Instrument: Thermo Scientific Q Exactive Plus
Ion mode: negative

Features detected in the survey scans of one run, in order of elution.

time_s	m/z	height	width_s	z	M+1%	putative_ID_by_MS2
4	89.0244	1.2e6	7	-	-
12	89.0244	1.3e6	16	-	-
22	89.0244	1.1e6	3	-	-
33	89.0244	1.2e6	3	-	-
38	114.9885	4.2e6	3	1	2
39	614.8992	1.6e6	3	-	-
39	616.8980	1.6e6	3	1	46
39	615.9004	1.3e6	3	-	-
39	730.8787	1.2e6	3	1	67
39	588.9030	1.1e6	3	1	53
39	729.8806	1.1e6	3	-	-
40	272.9587	6.0e7	4	1	28
40	158.9784	5.9e7	4	1	11
40	386.9389	1.9e7	4	-	-
40	387.9401	8.4e6	4	-	-
40	388.9362	7.7e6	4	1	31
40	500.9192	7.4e6	3	-	-
40	130.9835	4.9e6	4	1	2
40	502.9173	4.3e6	3	1	43
40	501.9205	4.1e6	3	-	-
40	244.9638	2.4e6	4	1	23
40	288.9363	2.3e6	3	1	15
40	174.9560	2.3e6	3	-	-
40	472.9242	2.1e6	3	-	-
40	289.9489	2.0e6	4	-	-
40	402.9165	1.9e6	3	1	27
40	474.9219	1.4e6	3	1	41
40	473.9254	1.3e6	3	-	-
40	586.9047	1.3e6	3	-	-
40	276.9537	1.1e6	4	-	-
42	259.0783	2.1e7	3	-	-
42	373.0586	4.7e6	2	-	-
42	469.2034	2.8e6	2	-	-	C18H33N2O12-
42	145.0981	2.0e7	3	1	7
42	307.1509	4.0e6	3	1	15	C12H23N2O7-
43	154.0621	2.8e7	5	1	7
43	173.1043	2.1e7	4	1	6	C6H14N4O2 [M-H]-
43	96.9600	1.7e7	3	-	-
43	229.0595	9.4e6	3	-	-
43	238.0235	5.0e6	2	-	-
43	213.0856	4.3e6	3	-	-
43	241.0919	2.4e6	3	-	-
44	296.8821	1.5e7	3	-	-
44	112.9855	1.2e7	3	-	-
44	257.0658	8.6e6	3	-	-
44	212.9209	5.4e6	3	-	-
44	341.0269	3.5e6	3	-	-
44	130.9576	3.5e6	3	-	-
45	215.0078	1.5e6	2	-	-
46	145.0618	5.8e7	2	1	5	C5H10N2O3 [M-H]-
46	131.0462	1.9e7	2	1	3
46	222.0619	5.6e6	5	1	7	C7H12NO7-
46	303.1197	3.0e6	3	1	13
46	127.0513	2.8e6	2	-	-
46	113.0356	1.9e6	2	-	-
46	239.0166	1.7e6	5	-	-
46	244.1666	1.1e6	2	-	-
46	132.0301	2.3e8	3	-	-	C4H7NO4 [M-H]-
46	124.0072	1.0e8	4	1	2
46	88.0403	2.1e7	3	1	3
46	118.0509	1.9e7	3	1	4
46	174.0883	1.8e7	3	1	6
46	131.0825	1.3e7	4	1	4
46	286.9778	7.2e6	2	-	-
46	162.0408	6.7e6	3	-	-	C5H8NO5-
46	295.0006	5.8e6	2	-	-
46	317.0391	5.2e6	2	-	-
46	309.0163	4.8e6	3	-	-
46	249.0220	4.4e6	2	-	-
46	115.0036	3.2e6	2	-	-
46	205.9627	2.1e6	3	-	-
46	114.0196	2.1e6	3	-	-
46	134.0344	1.5e6	2	-	-
46	189.0517	1.1e6	3	-	-
47	146.0458	2.6e8	3	1	5	C5H8NO4-
47	215.0328	1.5e8	3	1	7
47	128.0353	1.9e7	3	1	5
47	102.0560	1.7e7	3	1	3
47	110.9852	7.6e6	4	-	-
47	219.9784	5.4e6	3	-	-
47	326.1093	4.8e6	4	-	-
47	253.0565	4.0e6	3	-	-
47	377.0854	3.8e6	3	1	13
47	210.0651	3.3e6	3	-	-
47	197.9399	3.1e6	3	-	-
47	298.1140	2.7e6	4	1	15	C10H20NO9-
47	108.9018	2.7e6	3	-	-
47	304.0708	2.3e6	2	-	-
47	221.9754	2.1e6	3	-	-
47	243.0180	1.8e6	4	-	-
47	227.1150	1.8e6	2	-	-
47	110.8988	1.6e6	2	-	-
47	175.0724	1.6e6	3	-	-
47	88.9880	1.6e6	5	-	-
47	168.9812	1.4e6	2	-	-
47	295.9943	1.4e6	2	-	-
47	286.0601	1.3e6	4	-	-
47	312.0936	1.3e6	2	-	-
47	199.9370	1.1e6	3	-	-
47	273.9558	1.1e6	4	-	-
47	488.1620	1.1e6	3	-	-
48	165.0403	3.6e7	3	1	5	C5H9O6-
48	225.0616	1.2e7	4	1	6
48	124.9913	9.9e6	3	-	-
48	227.0231	7.3e6	3	1	5
48	195.0510	7.1e6	4	-	-
48	291.0486	3.4e6	3	-	-	C7H16O10P-
48	203.0674	2.2e6	4	-	-
48	233.0778	1.8e6	3	-	-
48	245.0433	1.5e6	3	-	-
48	167.0131	1.5e6	2	-	-
48	284.0986	1.3e6	5	-	-
48	274.1045	1.2e6	4	-	-
48	219.0985	1.2e6	3	-	-
48	369.0674	1.2e6	5	1	17
48	190.0722	1.2e6	5	-	-
48	182.9968	1.2e6	3	-	-
49	193.0353	4.3e7	4	1	7	C6H9O7-
49	256.0593	4.1e7	4	-	-
49	179.0561	2.7e7	5	1	6
49	139.0070	2.5e7	3	-	-
49	258.0563	1.2e7	2	1	10
49	351.0568	7.9e6	3	1	15	C12H15O12-
49	308.0987	7.0e6	3	-	-	C11H18NO9-
49	170.9969	4.5e6	3	-	-
49	173.0567	3.6e6	3	-	-
49	185.0222	3.5e6	3	-	-
49	247.0935	2.5e6	3	-	-	C9H15N2O6-
49	159.0775	2.2e6	2	-	-
49	113.0243	2.0e6	9	-	-
49	223.0459	1.6e6	3	-	-
49	325.1251	1.5e6	4	-	-
49	386.1303	1.5e6	3	-	-
49	418.1120	1.4e6	3	-	-
49	197.0125	1.2e6	4	-	-
49	94.9808	1.1e6	3	-	-
49	283.0782	2.2e7	3	-	-
49	266.0883	8.2e6	4	1	9	C9H16NO8-
49	367.1356	4.0e6	3	-	-
49	353.1201	3.2e6	4	-	-
49	275.0885	3.0e6	3	-	-	C10H15N2O7-
49	220.0826	3.0e6	4	1	11
49	237.0616	2.8e6	3	-	-	C8H13O8-
49	345.0968	2.4e6	5	-	-
49	261.0728	1.7e6	3	-	-
49	339.1407	1.7e6	5	-	-
49	242.0518	1.5e6	2	-	-
49	428.1408	1.5e6	3	-	-
49	414.1254	1.4e6	4	-	-
50	218.0670	3.2e7	3	1	9	C8H12NO6-
50	149.0455	1.7e7	3	1	5
50	191.0561	5.7e6	4	1	9
50	119.0349	3.1e6	7	1	6
50	105.0192	2.6e6	2	-	-
50	209.0667	2.3e6	5	-	-
50	328.0787	2.1e6	4	-	-
50	236.0775	1.6e6	3	-	-
50	306.0831	1.6e6	5	-	-
50	235.0460	1.3e6	5	-	-
50	423.1625	1.3e6	3	-	-
50	355.0882	1.2e6	6	-	-
51	133.0142	6.3e7	3	1	4
51	202.0721	3.4e7	3	1	8	C8H12NO5-
51	191.0198	2.6e7	3	-	-	Citric acid, C6H8O7 [M-H]-
51	445.1560	2.5e7	2	1	17	C16H29O14-
51	180.0666	1.2e7	2	1	10
51	290.0881	1.0e7	3	1	10	C11H16NO8-
51	243.0622	9.7e6	3	1	9
51	267.0734	9.0e6	3	1	11
51	163.0612	8.1e6	2	-	-
51	135.0308	7.7e6	4	1	5
51	177.0405	7.0e6	3	-	-
51	163.0248	6.9e6	3	-	-	C5H7O6-
51	111.0199	6.5e6	3	-	-
51	144.0302	5.8e6	3	-	-
51	179.0020	5.6e6	2	-	-
51	172.0616	5.5e6	3	1	8
51	421.1463	5.4e6	2	-	-	C16H25N2O11-
51	251.0784	5.4e6	3	1	11	C10H11N4O4-
51	175.0610	5.1e6	5	-	-
51	148.0438	4.9e6	2	-	-
51	289.0678	4.4e6	3	1	21
51	166.0179	4.3e6	2	-	-
51	282.0843	4.3e6	2	-	-	C10H12N5O5-
51	129.0193	4.1e6	3	-	-
51	115.0036	3.8e6	3	-	-
51	273.0728	3.6e6	2	-	-
51	167.0210	3.5e6	2	-	-	C5H3N4O3-
51	243.0985	3.0e6	5	1	12
51	205.0353	2.9e6	2	-	-
51	260.0776	2.9e6	2	-	-
51	204.0877	2.9e6	3	-	-
51	229.0829	2.8e6	3	-	-	C9H13N2O5-
51	176.0565	2.8e6	4	-	-
51	180.0337	2.7e6	2	-	-
51	227.0673	2.6e6	3	-	-
51	319.1145	2.6e6	3	-	-
51	665.2506	2.5e6	2	1	27
51	160.0615	2.5e6	3	-	-
51	116.0716	2.5e6	6	-	-
51	204.0513	2.3e6	3	-	-
51	319.0782	2.1e6	3	-	-
51	245.1142	2.1e6	2	-	-
51	607.2090	2.0e6	2	1	25
51	167.0383	2.0e6	2	-	-
51	292.1037	2.0e6	3	-	-
51	207.0510	1.9e6	3	-	-
51	246.0619	1.9e6	2	-	-
51	201.0882	1.8e6	4	-	-
51	215.1038	1.7e6	3	-	-
51	495.1830	1.7e6	2	-	-
51	643.1724	1.6e6	2	1	25
51	111.0087	1.5e6	4	-	-
51	173.0931	1.5e6	4	-	-
51	161.0091	1.4e6	3	-	-
51	263.0441	1.4e6	2	-	-
51	399.1507	1.4e6	2	-	-
51	126.0196	1.4e6	5	-	-
51	320.0625	1.4e6	2	-	-
51	232.0462	1.4e6	2	-	-
51	114.0559	1.3e6	3	-	-
51	174.0408	1.3e6	3	-	-
51	234.0619	1.3e6	4	-	-
51	515.1252	1.3e6	2	-	-
51	321.0828	1.2e6	3	-	-
51	216.0877	1.2e6	2	-	-
51	388.0996	1.2e6	2	-	-
51	174.0772	1.2e6	4	-	-
51	152.0295	1.2e6	2	-	-
51	190.0181	1.1e6	2	-	-
51	231.0986	1.1e6	4	-	-
51	353.0726	1.1e6	4	-	-
52	188.0564	1.1e7	4	1	6	N-acetyl-dl-glutamic acid, C7H11NO5 [M-H]-
52	103.0036	5.7e6	3	-	-
52	222.0406	5.2e6	5	-	-	C10H8NO5-
52	182.0459	3.6e6	4	-	-
52	101.0243	3.5e6	5	-	-
52	186.0408	1.9e6	3	-	-
52	173.0091	4.1e6	5	-	-
53	87.0087	3.2e6	6	1	4
54	175.0247	1.1e8	5	1	6
54	157.0142	2.1e7	5	1	6
54	133.0505	2.0e7	4	1	4
54	89.0244	8.5e6	5	1	3
54	159.0663	1.6e6	8	1	8
54	131.0349	1.3e6	10	-	-
55	147.0298	2.3e7	3	1	6
55	117.0192	1.3e7	2	1	5
55	161.0455	2.5e6	12	1	6
55	241.0830	2.1e6	8	1	10	C10H13N2O5-
55	142.0509	1.3e6	5	-	-
55	277.0597	1.1e6	7	1	17
55	185.0091	1.1e6	3	-	-	C7H5O6-
55	130.0873	4.4e6	5	1	5
55	287.0884	3.5e6	8	1	12	C11H15N2O7-
55	211.0724	1.1e6	6	-	-	C9H11N2O4-
56	115.0036	5.4e6	6	1	4
56	125.0356	1.4e6	7	-	-
62	164.0718	3.6e6	6	1	9
64	146.0458	2.8e6	3	-	-
74	88.9880	1.6e6	7	-	-
75	175.0612	1.3e6	4	1	7	C7H11O5-
75	151.0257	8.1e6	3	-	-
75	133.0142	3.4e6	6	1	4
76	202.0721	3.4e7	2	1	9	C8H12NO5-
76	191.0197	2.2e7	2	1	6	Citric acid, C6H8O7 [M-H]-
76	135.0312	2.0e7	2	1	5
76	89.0244	1.7e7	3	1	3	C3H5O3-
76	445.1560	1.6e7	3	1	17
76	243.0622	1.4e7	3	1	9
76	148.0438	1.3e7	3	1	8
76	145.0142	1.1e7	2	1	5
76	111.0199	8.7e6	3	1	4
76	289.0677	7.0e6	3	1	14
76	290.0881	6.1e6	3	1	10
76	163.0612	6.0e6	3	1	8	C6H11O5-
76	129.0193	5.8e6	3	1	5
76	173.0091	5.7e6	3	1	5	C6H5O6-
76	167.0210	4.7e6	3	1	4
76	103.0036	3.8e6	3	-	-
76	446.1413	3.4e6	2	1	18
76	160.0615	3.3e6	2	1	8	C6H10NO4-
76	152.0294	3.3e6	2	1	11
76	259.0935	3.0e6	3	1	11	C10H15N2O6-
76	122.0247	3.0e6	3	1	9
76	101.0243	2.9e6	3	1	2
76	333.0939	2.9e6	2	-	-
76	260.0775	2.9e6	3	1	8	C10H14NO7-
76	177.0404	2.7e6	3	1	8
76	229.0829	2.5e6	3	1	8	C9H13N2O5-
76	180.0336	2.5e6	2	-	-
76	186.0408	2.5e6	2	-	-
76	421.1462	2.4e6	3	1	13
76	204.0877	2.3e6	3	1	8
76	172.0615	2.2e6	3	1	8
76	354.1054	2.2e6	2	-	-
76	602.2300	2.1e6	2	1	29
76	148.0334	2.1e6	2	1	18
76	161.0455	2.0e6	3	1	7
76	111.0087	1.8e6	3	-	-
76	489.1823	1.8e6	2	1	20
76	392.1132	1.7e6	2	1	23
76	551.1844	1.7e6	2	1	26
76	319.0782	1.5e6	3	-	-
76	319.1145	1.4e6	3	1	13
76	395.0955	1.4e6	2	-	-
76	391.0994	1.4e6	2	-	-
76	174.0408	1.3e6	3	-	-
76	193.0717	1.3e6	3	-	-
76	144.0302	1.2e6	3	-	-
76	204.0513	1.2e6	3	-	-
76	548.2025	1.2e6	2	1	34
76	607.2090	1.2e6	2	1	25
76	405.1513	1.1e6	2	-	-
76	146.0459	1.1e6	8	-	-
77	133.0506	3.0e7	3	1	5
77	377.1200	3.1e6	3	1	15
77	243.0985	2.5e6	5	1	11
77	215.1038	1.7e6	3	1	10
77	285.0840	1.3e6	2	-	-
77	533.2086	1.3e6	3	-	-
79	89.0245	3.0e6	6	-	-
79	188.0564	2.0e7	5	1	7
80	167.0383	2.4e6	4	1	4	C5H11O4S-
80	205.0353	1.5e6	5	1	8	C7H9O7-
80	320.0622	1.2e6	5	1	12	C11H14NO10-
82	180.0666	6.9e7	4	1	10
82	361.1405	2.6e6	3	1	18	C18H21N2O6-
82	245.1142	1.7e6	4	1	10	C10H17N2O5-
82	580.2245	1.1e6	4	1	26	C24H38NO15-
83	159.0663	7.1e6	5	1	7	C7H11O4-
83	164.0717	1.4e6	16	1	10
84	495.1830	1.4e6	5	1	21
86	115.0036	6.6e6	4	1	3
88	175.0246	8.1e7	6	1	6
88	157.0141	1.5e7	6	1	6
89	117.0192	2.6e7	6	1	4
89	147.0298	1.2e7	5	1	5	C5H7O5-
89	282.0842	9.9e6	5	1	10
89	89.0244	1.5e6	15	-	-
89	400.1106	1.1e6	4	1	13
89	142.0509	1.6e6	6	1	8
90	267.0733	1.3e7	5	1	11
90	222.0407	8.6e6	5	1	11
90	273.0727	6.5e6	6	1	11
90	227.0673	4.9e6	5	1	10
90	173.0931	3.1e6	5	1	7	C7H13N2O3-
91	217.1193	1.9e6	5	1	8
93	231.0986	2.7e6	5	1	10	C9H15N2O5-
94	245.1142	2.7e6	6	1	11	C10H17N2O5-
96	164.0717	1.1e6	9	-	-
97	130.0872	1.2e7	5	1	6
97	133.0506	1.0e7	5	1	5
98	161.0455	4.6e6	5	1	6	C6H9O5-
98	218.1034	1.7e6	21	1	10	pantothenic acid, C9H17NO5 [M-H]-
99	266.0894	4.7e6	5	1	11
99	125.0356	5.1e6	7	1	5
103	194.0492	1.1e6	6	1	6
104	251.0784	1.2e7	6	1	11
104	180.0527	1.2e6	6	1	6
104	182.0459	2.4e6	8	1	8
104	89.0244	1.2e6	5	-	-
107	159.0662	1.1e6	6	1	7
110	89.0244	1.2e6	9	-	-
115	267.0735	1.2e6	8	1	10	C10H11N4O5-
119	211.0725	1.7e6	7	1	9	C9H11N2O4-
119	115.0400	1.3e6	10	-	-
121	89.0244	1.2e6	6	-	-
124	115.0400	1.5e6	6	-	-
127	89.0244	1.1e6	5	-	-
129	665.2507	1.1e6	9	1	28
130	115.0400	1.6e6	5	-	-
134	131.0349	2.1e6	9	1	5
134	115.0400	1.9e6	4	-	-
134	89.0244	1.2e6	7	-	-
139	215.1401	1.3e6	7	1	10
143	89.0244	1.1e6	6	-	-
145	165.0417	1.5e6	8	1	6
148	115.0399	7.1e6	9	1	5
151	89.0243	1.3e6	9	-	-
152	164.0716	1.4e7	8	-	-	C9H10NO2-
156	161.0455	1.2e6	6	-	-
157	287.0883	1.0e7	9	1	12	C11H15N2O7-
157	241.0829	5.4e6	9	1	10
157	304.0784	5.5e6	12	1	11
158	406.1616	1.8e6	8	1	20	C19H24N3O7-
159	164.0716	3.1e7	7	-	-
159	161.0456	1.6e6	8	1	6
162	164.0717	3.5e7	4	1	10
165	89.0244	1.1e6	2	-	-
168	89.0244	1.2e6	7	-	-
173	161.0456	1.5e6	3	-	-
176	89.0244	1.2e6	5	-	-
177	131.0349	2.9e6	18	-	-
185	131.0349	8.7e6	7	1	5
193	187.1088	3.2e6	8	1	9
194	89.0244	1.1e6	4	-	-
201	245.1141	2.0e6	8	1	10	C10H17N2O5-
201	89.0244	1.2e6	9	-	-
202	259.1298	1.2e6	8	1	11	C11H19N2O5-
